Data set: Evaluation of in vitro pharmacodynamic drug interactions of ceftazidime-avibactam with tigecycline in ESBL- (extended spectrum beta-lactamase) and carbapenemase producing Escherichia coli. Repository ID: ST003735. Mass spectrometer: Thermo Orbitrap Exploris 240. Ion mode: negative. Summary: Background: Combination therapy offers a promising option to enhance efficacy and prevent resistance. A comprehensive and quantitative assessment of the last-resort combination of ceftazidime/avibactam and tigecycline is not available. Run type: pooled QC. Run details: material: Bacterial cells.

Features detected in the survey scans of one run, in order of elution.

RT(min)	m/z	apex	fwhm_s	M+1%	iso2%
0.87	269.1395	8.5e5	4	-	-
0.87	241.1082	7.8e5	4	-	-
0.87	356.1719	7.4e5	2	-	-
0.87	227.1653	7.2e5	3	-	-
0.87	169.1235	7.0e5	4	-	-
0.87	229.1446	4.8e5	4	-	-
0.87	255.1240	4.8e5	4	-	-
0.87	73.2947	3.7e5	2	-	-
0.87	269.1759	3.6e5	2	-	-
0.87	111.0452	3.4e5	2	-	-
0.87	712.4913	2.6e5	8	-	-
0.87	271.1916	2.4e5	6	-	-
0.87	331.1763	2.3e5	4	-	-
0.87	307.1552	2.3e5	2	-	-
0.87	315.1813	2.2e5	4	-	-
0.87	740.5223	2.1e5	4	-	-
0.87	237.1129	1.9e5	2	-	-
0.88	329.1527	2.2e6	3	19	27
0.88	481.2573	1.9e6	2	23	-
0.88	213.1497	1.4e6	3	-	-
0.88	209.1548	1.0e6	5	19	-
0.88	155.1079	8.1e5	2	-	-
0.88	729.5262	6.1e5	9	-	-
0.88	495.2729	6.0e5	2	-	-
0.88	177.0922	4.5e5	4	-	-
0.88	215.1652	4.2e5	6	-	-
0.88	348.2759	4.1e5	2	-	-
0.88	173.1185	3.5e5	4	-	-
0.88	744.5448	3.4e5	10	-	-
0.88	719.5293	2.2e5	11	-	-
0.88	215.1289	2.2e5	4	-	-
0.88	201.1497	2.0e5	2	-	-
0.88	375.1791	2.0e5	3	-	-
0.88	287.2228	1.6e5	3	-	-
0.89	242.1763	1.9e6	3	13	-
0.89	464.2785	1.7e6	2	26	-
0.89	249.1133	1.5e6	2	-	-
0.89	143.1079	1.4e6	4	-	-
0.89	483.2730	1.0e6	3	33	-
0.89	76.4999	8.0e5	3	-	-
0.89	424.2475	5.5e5	2	-	-
0.89	275.1402	3.5e5	3	-	-
0.89	263.1288	3.4e5	2	-	-
0.89	342.2402	3.2e5	2	-	-
0.89	520.3043	3.2e5	2	-	-
0.89	201.1132	3.1e5	4	-	-
0.89	187.1341	2.6e5	2	-	-
0.89	277.1227	2.5e5	11	-	-
0.89	292.2131	1.9e5	2	-	-
0.89	730.5027	1.9e5	2	40	-
0.89	492.3095	1.5e5	3	-	-
0.89	200.9995	1.2e5	2	-	-
0.89	420.2428	9.2e4	2	-	-
0.90	674.4758	7.2e5	7	37	-
0.90	416.3750	6.0e5	2	21	-
0.90	691.5104	4.5e5	4	-	-
0.90	632.4291	3.5e5	6	39	-
0.90	704.4872	2.3e5	9	-	-
0.90	217.0031	1.8e5	6	-	-
0.90	648.4606	1.4e5	8	-	-
0.90	136.8631	1.2e5	3	-	-
0.90	790.5309	1.1e5	4	-	-
0.90	73.6092	9.7e4	3	-	-
0.90	115.0402	8.6e4	8	-	-
0.90	676.4543	7.7e4	6	-	-
0.91	634.4450	8.1e5	6	35	-
0.91	700.4916	6.7e5	9	37	-
0.91	730.5394	6.0e5	9	51	-
0.91	676.4919	3.5e5	9	40	-
0.91	201.0256	3.5e5	7	-	-
0.91	132.8680	3.2e5	24	-	-
0.91	79.3906	2.5e5	7	-	-
0.91	191.0198	2.4e5	5	-	-
0.91	76.6114	2.4e5	9	-	-
0.91	156.9910	2.3e5	28	-	-
0.91	313.0996	2.0e5	7	-	-
0.91	134.8649	1.9e5	25	-	-
0.91	606.4137	1.4e5	4	-	-
0.91	78.0572	1.4e5	8	-	-
0.91	169.0983	1.3e5	12	-	-
0.91	723.5075	1.1e5	5	-	-
0.92	728.5228	1.2e6	9	-	-
0.92	79.6145	2.6e5	5	-	-
0.92	306.0767	1.8e5	5	-	-
0.92	732.5178	1.4e5	6	-	-
0.92	134.8662	1.1e5	13	-	-
0.92	137.1046	9.9e4	14	-	-
0.92	85.9491	8.8e4	4	-	-
0.92	79.7260	8.4e4	7	-	-
0.92	96.9697	8.0e4	5	-	-
0.92	415.3070	7.9e4	11	-	-
0.93	692.5138	1.4e5	6	-	-
0.93	788.5520	1.1e5	5	-	-
0.93	102.0561	8.7e4	15	-	-
0.94	756.5539	1.3e5	9	-	-
0.95	141.0170	1.1e6	7	-	-
0.95	637.5351	1.4e5	7	-	-
0.95	159.1028	8.0e4	18	-	-
0.96	134.8948	9.2e5	6	-	-
0.97	61.9884	1.5e6	4	-	-
0.98	390.1806	9.3e4	13	-	-
0.98	638.5381	9.3e4	8	-	-
0.99	89.0244	2.0e5	42	-	-
0.99	378.1620	9.8e4	14	-	-
0.99	243.1714	9.4e4	9	-	-
1.01	378.2169	8.6e4	9	-	-
1.04	61.0181	2.3e6	11	3	-
1.04	340.1881	3.9e5	14	22	-
1.04	165.0228	2.7e5	19	-	-
1.04	403.1839	1.3e5	11	19	-
1.05	141.0170	9.1e5	32	-	-
1.05	376.1650	3.3e5	14	14	-
1.05	135.8949	1.2e5	19	-	-
1.06	61.9884	1.5e6	4	-	-
1.07	134.8947	1.0e6	8	-	-
1.07	129.0558	4.4e5	11	-	-
1.10	136.8918	3.0e5	19	-	-
1.14	106.0411	1.9e6	3	-	-
1.14	338.1976	8.3e4	11	-	-
1.18	169.8339	4.6e5	9	-	-
1.18	171.8320	1.9e5	8	-	-
1.19	106.0411	1.3e6	2	-	-
1.19	167.8368	4.9e5	9	-	-
1.21	83.0251	1.3e6	6	-	-
1.21	65.0146	1.0e6	8	-	-
1.21	131.0364	1.5e5	5	-	-
1.21	160.9357	9.9e4	8	-	-
1.23	194.9059	2.7e5	8	-	-
1.26	111.0200	1.6e6	2	-	-
1.26	133.0520	7.6e5	2	-	-
1.26	97.0408	7.5e5	4	-	-
1.27	253.1114	3.7e5	3	-	-
1.27	239.1262	2.2e5	4	-	-
1.27	108.9963	8.4e4	6	-	-
1.27	186.9737	8.0e4	5	-	-
1.28	172.9580	1.2e6	9	-	-
1.28	703.5107	1.0e6	17	-	-
1.28	265.1479	7.7e5	22	-	-
1.28	196.9944	5.1e5	10	-	-
1.28	94.9807	4.9e5	21	-	-
1.28	154.9475	3.2e5	9	-	-
1.28	166.0544	2.6e5	19	-	-
1.28	208.9347	1.3e5	9	-	-
1.28	173.9576	1.3e5	5	-	-
1.28	353.2165	1.1e5	25	-	-
1.28	299.0080	8.3e4	6	-	-
1.28	363.1851	8.0e4	3	-	-
1.28	756.5542	8.0e4	8	-	-
1.28	140.9862	7.8e4	7	-	-
1.29	145.0521	1.4e6	5	-	-
1.29	147.0677	6.9e5	5	-	-
1.29	310.9022	4.5e5	9	-	-
1.29	107.0381	2.3e5	6	-	-
1.29	233.9243	2.1e5	9	-	-
1.29	676.4919	1.5e5	8	-	-
1.29	293.8911	1.3e5	9	-	-
1.29	258.9580	9.0e4	8	-	-
1.30	99.0201	5.1e5	4	-	-
1.30	65.9986	3.9e5	6	-	-
1.30	292.9459	2.0e5	8	-	-
1.30	353.2006	1.9e5	22	-	-
1.30	257.9606	1.6e5	8	-	-
1.30	235.1214	1.4e5	15	-	-
1.30	234.9216	1.2e5	11	-	-
1.30	115.0514	1.0e5	5	-	-
1.30	316.9824	9.3e4	8	-	-
1.30	280.9974	8.9e4	13	-	-
1.30	316.9279	8.4e4	3	-	-
1.31	232.9247	1.4e6	9	-	-
1.31	256.9612	9.5e5	9	-	-
1.31	292.8916	5.7e5	11	-	-
1.31	90.0098	4.5e5	3	-	-
1.31	351.2213	2.6e5	16	-	-
1.31	704.5135	2.6e5	10	-	-
1.31	130.9443	2.3e5	14	-	-
1.31	334.9386	2.3e5	11	30	-
1.31	328.1686	1.9e5	8	-	-
1.31	721.5005	1.6e5	6	-	-
1.31	136.9913	1.6e5	20	-	-
1.31	379.2526	1.5e5	12	-	-
1.31	249.1497	1.5e5	6	-	-
1.31	221.0308	1.4e5	9	-	-
1.31	314.9280	1.4e5	10	-	-
1.31	156.0014	1.3e5	20	-	-
1.31	311.9017	1.2e5	10	-	-
1.32	119.0171	7.9e5	19	-	-
1.32	179.0383	5.6e5	17	-	-
1.32	100.9337	3.3e5	16	-	-
1.32	673.4626	2.2e5	7	-	-
1.32	164.0831	1.1e5	13	-	-
1.32	218.0684	9.5e4	4	-	-
1.32	183.1391	8.9e4	5	-	-
1.33	252.1004	4.7e5	3	-	-
1.33	185.0835	3.2e5	11	-	-
1.33	156.9987	1.1e5	18	-	-
1.33	226.0928	1.1e5	6	-	-
1.33	397.2271	1.0e5	14	-	-
1.33	296.1265	8.7e4	8	-	-
1.33	367.3584	8.0e4	8	-	-
1.35	244.0840	9.4e4	6	-	-
